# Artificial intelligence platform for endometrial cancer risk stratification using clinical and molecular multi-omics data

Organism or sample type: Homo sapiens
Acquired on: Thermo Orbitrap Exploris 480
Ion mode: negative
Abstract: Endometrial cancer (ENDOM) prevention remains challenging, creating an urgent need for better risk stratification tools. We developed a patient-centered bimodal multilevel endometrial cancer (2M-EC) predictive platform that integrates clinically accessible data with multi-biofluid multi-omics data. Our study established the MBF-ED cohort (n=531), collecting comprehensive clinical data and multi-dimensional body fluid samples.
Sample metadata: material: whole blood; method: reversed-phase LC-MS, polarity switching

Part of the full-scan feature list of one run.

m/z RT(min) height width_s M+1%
319.228 7.48 1.8e6 4 23
307.228 7.48 9.1e5 4 -
209.191 7.48 7.5e5 5 -
239.067 7.49 9.7e5 4 -
328.231 7.49 9.0e5 6 -
353.826 7.49 6.4e5 6 -
83.025 7.50 4.6e6 13 -
241.181 7.50 8.6e5 20 -
521.275 7.50 8.6e5 4 31
215.165 7.50 8.0e5 4 -
485.239 7.50 6.8e5 5 -
297.170 7.51 1.5e6 5 -
495.259 7.51 1.2e6 5 24
325.202 7.51 1.2e6 5 -
605.333 7.51 7.7e5 5 48
449.327 7.51 7.0e5 7 -
242.101 7.51 6.4e5 3 -
225.111 7.51 6.1e5 3 -
239.126 7.52 3.7e6 4 15
305.174 7.52 1.8e6 5 17
343.129 7.52 1.8e6 4 14
447.312 7.52 1.3e6 5 -
265.181 7.52 9.7e5 5 -
311.223 7.54 3.9e6 12 19
237.111 7.54 1.8e6 4 -
259.101 7.54 1.8e6 4 15
361.237 7.54 1.7e6 3 -
254.101 7.54 1.4e6 4 16
268.638 7.54 1.3e6 5 37
349.236 7.54 9.1e5 3 -
323.223 7.55 4.6e6 3 21
271.191 7.55 2.7e6 9 -
417.301 7.55 2.5e6 4 26
525.252 7.55 2.0e6 5 31
371.190 7.55 2.0e6 5 24
305.212 7.55 1.2e6 3 -
329.173 7.55 1.1e6 8 23
209.118 7.56 5.3e6 3 12
262.123 7.56 3.6e6 5 27
313.238 7.57 6.2e6 4 19
